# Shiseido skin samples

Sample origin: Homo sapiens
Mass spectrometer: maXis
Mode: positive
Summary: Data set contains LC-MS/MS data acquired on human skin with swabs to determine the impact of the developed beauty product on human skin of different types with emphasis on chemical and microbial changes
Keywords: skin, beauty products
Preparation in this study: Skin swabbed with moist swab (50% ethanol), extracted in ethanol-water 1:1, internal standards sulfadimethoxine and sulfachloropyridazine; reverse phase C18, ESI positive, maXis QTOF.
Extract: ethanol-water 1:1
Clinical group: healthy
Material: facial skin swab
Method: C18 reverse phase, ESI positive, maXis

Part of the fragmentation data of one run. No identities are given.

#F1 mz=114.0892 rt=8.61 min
mz = np.array([96.078,114.090])
rel = np.array([152,999])

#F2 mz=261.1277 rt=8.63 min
mz = np.array([103.076,215.883,238.919,249.058,261.130])
rel = np.array([13,60,40,12,999])

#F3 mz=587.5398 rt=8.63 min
mz = np.array([90.978,226.216,285.820,347.153,435.243,445.245,477.284,544.837,584.846,585.436])
rel = np.array([662,975,843,590,903,518,999,806,614,614])

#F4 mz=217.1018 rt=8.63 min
mz = np.array([133.927,188.119,217.105])
rel = np.array([98,172,999])

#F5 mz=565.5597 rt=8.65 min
mz = np.array([281.294,282.281,283.283,299.305,300.312,309.332,310.310,311.314,327.337,565.567])
rel = np.array([95,554,101,80,98,128,443,190,110,999])

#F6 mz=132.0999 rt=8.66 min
mz = np.array([86.096,111.019,115.970,132.096])
rel = np.array([999,589,291,384])

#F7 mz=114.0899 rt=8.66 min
mz = np.array([114.091])
rel = np.array([999])

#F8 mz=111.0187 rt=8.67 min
mz = np.array([110.014,110.070,110.105,111.053,111.068,111.091])
rel = np.array([592,859,426,999,490,185])

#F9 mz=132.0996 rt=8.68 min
mz = np.array([86.097,88.000,111.867,112.018,112.115,115.964,120.023,132.103])
rel = np.array([951,400,320,204,184,468,376,999])

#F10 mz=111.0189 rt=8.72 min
mz = np.array([106.013])
rel = np.array([999])

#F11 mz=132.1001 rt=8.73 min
mz = np.array([86.096,99.515,100.510,100.818,108.518,116.975,132.100])
rel = np.array([470,184,286,30,999,214,504])

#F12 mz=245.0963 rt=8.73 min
mz = np.array([124.090,161.083,177.118,204.126,211.917,245.094])
rel = np.array([158,142,64,218,48,999])

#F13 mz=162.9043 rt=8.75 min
mz = np.array([82.063,96.068,111.066,162.905])
rel = np.array([412,463,421,999])

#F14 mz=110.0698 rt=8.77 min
mz = np.array([97.012,99.935,110.070])
rel = np.array([415,50,999])

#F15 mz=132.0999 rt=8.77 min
mz = np.array([86.095,115.964,117.962,132.101])
rel = np.array([23,118,97,999])

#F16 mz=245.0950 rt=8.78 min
mz = np.array([107.966,184.887,185.082,238.921])
rel = np.array([752,999,442,804])

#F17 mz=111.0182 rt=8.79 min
mz = np.array([78.999,89.004,93.952,98.008,100.010])
rel = np.array([944,736,592,999,808])

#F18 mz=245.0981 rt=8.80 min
mz = np.array([80.948,163.101,179.977,209.152,245.098])
rel = np.array([165,54,151,134,999])

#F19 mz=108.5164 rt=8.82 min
mz = np.array([108.054])
rel = np.array([999])

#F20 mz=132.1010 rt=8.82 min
mz = np.array([86.098,86.942,87.098,96.995,109.022,120.023])
rel = np.array([463,280,402,85,999,231])

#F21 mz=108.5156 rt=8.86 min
mz = np.array([100.284])
rel = np.array([999])

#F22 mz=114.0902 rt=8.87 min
mz = np.array([113.107,114.090,114.115,114.153])
rel = np.array([154,999,173,199])

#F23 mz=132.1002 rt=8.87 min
mz = np.array([86.097,100.014,110.990,111.020,111.120,115.958,132.099])
rel = np.array([809,438,51,399,134,95,999])

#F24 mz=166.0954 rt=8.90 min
mz = np.array([123.093,124.085,125.081,148.083])
rel = np.array([777,999,575,787])

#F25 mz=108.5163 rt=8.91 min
mz = np.array([101.038])
rel = np.array([999])

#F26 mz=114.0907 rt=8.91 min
mz = np.array([101.507,114.092])
rel = np.array([121,999])

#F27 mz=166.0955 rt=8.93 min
mz = np.array([123.096,124.049,150.053,166.095])
rel = np.array([207,262,178,999])

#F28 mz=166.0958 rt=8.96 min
mz = np.array([97.072,124.074,124.088,147.935])
rel = np.array([767,567,999,677])

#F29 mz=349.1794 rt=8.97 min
mz = np.array([193.082,272.832,280.250,302.169,316.248,332.023,349.181])
rel = np.array([95,36,36,141,159,123,999])

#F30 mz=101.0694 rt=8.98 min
mz = np.array([101.072])
rel = np.array([999])

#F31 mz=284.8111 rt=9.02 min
mz = np.array([174.861,194.864,233.905,233.940,237.890,243.874,245.912,263.879,274.893,279.902])
rel = np.array([268,279,349,283,250,378,250,253,404,999])

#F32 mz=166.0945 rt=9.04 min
mz = np.array([124.085,125.064,125.080,127.058,166.098])
rel = np.array([166,232,300,169,999])

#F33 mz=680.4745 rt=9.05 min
mz = np.array([175.133,383.139,440.209,481.375,495.263,551.323,552.327,608.394,663.456,664.455])
rel = np.array([139,184,138,99,287,467,126,105,999,135])

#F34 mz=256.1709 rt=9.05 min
mz = np.array([123.116,177.111,198.065,239.151,241.216])
rel = np.array([323,222,234,999,151])

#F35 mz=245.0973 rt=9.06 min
mz = np.array([124.088,158.962,160.081,204.072,245.101])
rel = np.array([162,180,140,184,999])

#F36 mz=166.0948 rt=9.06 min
mz = np.array([83.064,121.051,123.090,124.085,125.080,125.107,154.069,166.098])
rel = np.array([269,229,220,472,458,170,227,999])

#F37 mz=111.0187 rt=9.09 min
mz = np.array([83.995,88.004,100.009])
rel = np.array([810,741,999])

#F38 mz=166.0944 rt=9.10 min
mz = np.array([80.950,98.075,108.049,124.080,125.080,147.935])
rel = np.array([974,137,362,999,937,662])

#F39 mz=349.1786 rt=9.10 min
mz = np.array([206.095,284.804,331.137])
rel = np.array([160,999,606])

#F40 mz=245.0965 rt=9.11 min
mz = np.array([119.024,163.096,175.002,199.980,210.160,215.093,245.096])
rel = np.array([181,198,129,218,131,216,999])

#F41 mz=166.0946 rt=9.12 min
mz = np.array([112.080,124.082,125.082,166.096])
rel = np.array([110,480,169,999])

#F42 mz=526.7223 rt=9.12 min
mz = np.array([184.888,190.907,192.900,208.909,237.089,251.790,362.763,380.905,385.217,480.710])
rel = np.array([196,999,167,326,169,130,133,206,128,167])

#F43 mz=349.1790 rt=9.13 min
mz = np.array([80.948,162.906,173.104,285.821,293.175,346.903,347.178,347.274,347.654,349.184])
rel = np.array([132,107,163,90,113,95,116,90,65,999])

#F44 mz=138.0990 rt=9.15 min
mz = np.array([96.063,116.978,138.102])
rel = np.array([228,133,999])

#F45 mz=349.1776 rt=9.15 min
mz = np.array([191.011,196.112,273.082,347.177,347.210,349.182])
rel = np.array([120,131,19,38,86,999])

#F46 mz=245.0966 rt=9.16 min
mz = np.array([124.086,144.812,173.082,202.070,205.019,207.015,228.143,245.098])
rel = np.array([388,62,192,72,137,323,41,999])

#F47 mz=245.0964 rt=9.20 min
mz = np.array([101.951,162.954,202.090,245.094])
rel = np.array([146,151,143,999])

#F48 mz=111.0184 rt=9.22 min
mz = np.array([88.001,108.513])
rel = np.array([999,849])

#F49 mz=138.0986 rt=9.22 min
mz = np.array([97.081,98.057])
rel = np.array([999,755])

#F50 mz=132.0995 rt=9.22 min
mz = np.array([86.097,98.006,100.011,114.955,115.958,116.971,117.959,132.102])
rel = np.array([265,195,187,232,177,315,152,999])

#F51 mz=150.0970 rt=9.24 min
mz = np.array([80.971,134.071,150.101])
rel = np.array([124,133,999])

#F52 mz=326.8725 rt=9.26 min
mz = np.array([90.980,132.981,158.963,161.083,190.968,214.105,246.834,279.903,293.174,311.217])
rel = np.array([713,321,999,279,293,279,353,279,282,279])

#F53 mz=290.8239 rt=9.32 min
mz = np.array([123.936,248.181,259.118,274.123,289.122,289.209])
rel = np.array([183,123,242,202,999,178])

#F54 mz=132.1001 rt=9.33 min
mz = np.array([86.097,109.017,114.091,116.980,119.021])
rel = np.array([999,421,421,463,631])

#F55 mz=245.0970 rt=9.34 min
mz = np.array([113.116,163.095,179.987,188.110,215.113,228.088,245.101])
rel = np.array([48,243,214,177,172,151,999])

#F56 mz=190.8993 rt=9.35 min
mz = np.array([167.957,169.954,190.902])
rel = np.array([311,265,999])

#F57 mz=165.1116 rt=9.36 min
mz = np.array([84.042,124.082,147.039,147.089,165.111])
rel = np.array([89,184,28,166,999])

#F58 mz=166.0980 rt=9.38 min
mz = np.array([123.055,125.083,126.065,166.100])
rel = np.array([205,277,210,999])

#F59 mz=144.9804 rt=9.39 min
mz = np.array([103.957,121.964,131.101,132.961])
rel = np.array([468,999,70,418])

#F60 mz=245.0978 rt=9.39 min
mz = np.array([198.983,205.103,226.952,245.098])
rel = np.array([85,76,102,999])

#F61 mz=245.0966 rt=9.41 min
mz = np.array([244.150,244.217,245.069,245.097,245.165])
rel = np.array([324,207,216,999,156])

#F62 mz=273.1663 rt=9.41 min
mz = np.array([184.887,196.976,216.070,229.135,230.985,231.953,273.166])
rel = np.array([168,56,180,43,310,205,999])

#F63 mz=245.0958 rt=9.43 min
mz = np.array([80.946,114.092,159.064,178.021,204.123,215.110,220.216,245.099])
rel = np.array([101,142,59,83,69,75,21,999])

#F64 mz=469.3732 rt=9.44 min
mz = np.array([222.950,233.984,274.950,287.170,300.789,304.964,332.069,333.188,467.383,469.368])
rel = np.array([325,393,298,307,253,267,357,357,457,999])

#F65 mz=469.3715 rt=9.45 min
mz = np.array([135.036,135.102,140.902,185.059,255.095,287.170,288.159,333.160,344.223,438.888])
rel = np.array([784,878,598,868,672,625,738,999,579,738])

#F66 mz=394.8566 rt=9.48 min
mz = np.array([90.979,167.059,198.860,226.948,227.945,261.136,310.809,328.194,391.816,393.208])
rel = np.array([372,367,473,999,236,700,323,232,179,483])

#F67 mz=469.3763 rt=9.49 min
mz = np.array([156.058,184.886,190.903,274.832,287.173,288.179,298.860,402.947,451.900,469.376])
rel = np.array([88,114,64,77,94,80,67,69,63,999])

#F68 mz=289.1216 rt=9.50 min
mz = np.array([233.131,289.125])
rel = np.array([251,999])

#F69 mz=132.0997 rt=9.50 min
mz = np.array([86.096,86.112,114.063,132.102])
rel = np.array([653,152,180,999])

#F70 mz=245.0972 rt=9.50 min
mz = np.array([124.084,204.979,216.158,245.100])
rel = np.array([176,289,306,999])

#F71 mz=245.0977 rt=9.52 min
mz = np.array([80.947,83.059,107.966,124.084,161.105,176.068,245.097])
rel = np.array([225,178,308,232,54,165,999])

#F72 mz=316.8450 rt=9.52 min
mz = np.array([80.947,82.943,90.971,148.930,233.075,259.126,271.055,315.177,315.211])
rel = np.array([214,161,175,194,122,255,74,999,177])

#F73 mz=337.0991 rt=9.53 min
mz = np.array([125.020,203.036,208.909,224.961,252.133,318.832,320.318,330.269,335.169])
rel = np.array([834,766,825,650,630,543,951,446,999])

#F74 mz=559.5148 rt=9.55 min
mz = np.array([101.070,123.053,170.029,211.092,226.949,258.883,275.886,308.905,332.246,559.513])
rel = np.array([199,206,183,279,227,199,258,217,274,999])

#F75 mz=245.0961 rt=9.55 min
mz = np.array([120.041,174.116])
rel = np.array([999,949])

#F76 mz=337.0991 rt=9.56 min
mz = np.array([211.066,251.170,268.283,293.150,298.166,319.956,335.151,335.258,337.098])
rel = np.array([206,252,49,209,255,148,192,258,999])

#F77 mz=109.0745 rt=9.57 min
mz = np.array([100.015,109.076])
rel = np.array([269,999])

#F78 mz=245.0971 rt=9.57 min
mz = np.array([124.084,135.963,176.024,180.974,198.982,227.139,245.100])
rel = np.array([208,169,210,65,100,127,999])

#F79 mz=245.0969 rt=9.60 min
mz = np.array([90.975,108.004,197.988,203.926,245.098])
rel = np.array([186,45,183,121,999])

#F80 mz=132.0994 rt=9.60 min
mz = np.array([86.097,101.010,132.102])
rel = np.array([999,357,819])

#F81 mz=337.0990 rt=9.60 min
mz = np.array([101.053,170.027,190.895,269.080,317.176,335.161,335.224,337.101])
rel = np.array([191,208,128,241,236,119,178,999])

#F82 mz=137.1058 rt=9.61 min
mz = np.array([80.945,96.080,137.104])
rel = np.array([442,488,999])

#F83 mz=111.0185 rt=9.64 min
mz = np.array([110.054,110.073,111.063,111.094])
rel = np.array([210,293,148,999])

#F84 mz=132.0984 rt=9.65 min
mz = np.array([78.383,87.091,99.511,100.012,100.515])
rel = np.array([39,187,999,301,150])

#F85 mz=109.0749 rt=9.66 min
mz = np.array([99.509,109.077])
rel = np.array([165,999])

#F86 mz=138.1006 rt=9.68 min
mz = np.array([98.059,121.062,122.080,138.099])
rel = np.array([185,143,164,999])

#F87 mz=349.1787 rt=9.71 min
mz = np.array([249.118,347.161,347.202])
rel = np.array([552,999,379])

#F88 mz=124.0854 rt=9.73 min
mz = np.array([83.058,124.086])
rel = np.array([10,999])

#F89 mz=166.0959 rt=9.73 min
mz = np.array([123.092,123.949,124.083,125.077,149.070])
rel = np.array([913,900,913,999,481])

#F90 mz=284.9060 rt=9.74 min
mz = np.array([91.016,150.935,170.972,216.057,225.156,239.144,261.898,283.161,283.234,283.281])
rel = np.array([553,487,297,297,528,677,594,999,586,561])

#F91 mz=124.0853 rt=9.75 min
mz = np.array([123.066,123.091,123.963,124.087,124.114,124.134])
rel = np.array([10,110,7,999,15,12])

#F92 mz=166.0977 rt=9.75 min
mz = np.array([98.918,118.946,124.088,148.088])
rel = np.array([405,310,999,657])

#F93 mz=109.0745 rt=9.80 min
mz = np.array([109.074,109.096])
rel = np.array([999,219])

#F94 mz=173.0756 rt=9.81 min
mz = np.array([173.079])
rel = np.array([999])

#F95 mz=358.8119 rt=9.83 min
mz = np.array([132.994,182.027,184.886,208.892,209.912,222.986,244.892,283.106,357.242,357.284])
rel = np.array([777,999,897,648,610,915,537,703,694,703])

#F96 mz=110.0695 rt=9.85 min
mz = np.array([108.514,110.069])
rel = np.array([251,999])

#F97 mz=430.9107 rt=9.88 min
mz = np.array([190.072,226.950,238.057,295.116,328.271,361.014,362.915,405.213,414.992,429.248])
rel = np.array([163,999,136,151,144,85,168,142,136,238])

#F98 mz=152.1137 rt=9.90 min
mz = np.array([95.905,110.073,125.109,135.054])
rel = np.array([219,439,938,999])

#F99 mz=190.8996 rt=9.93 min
mz = np.array([104.049,133.062,173.072,175.108,176.119,189.142])
rel = np.array([999,819,932,676,971,752])

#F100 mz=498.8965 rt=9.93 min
mz = np.array([158.964,160.972,226.950,228.988,294.934,296.864,300.885,340.887,344.844,362.925])
rel = np.array([54,55,999,59,71,108,63,57,68,171])
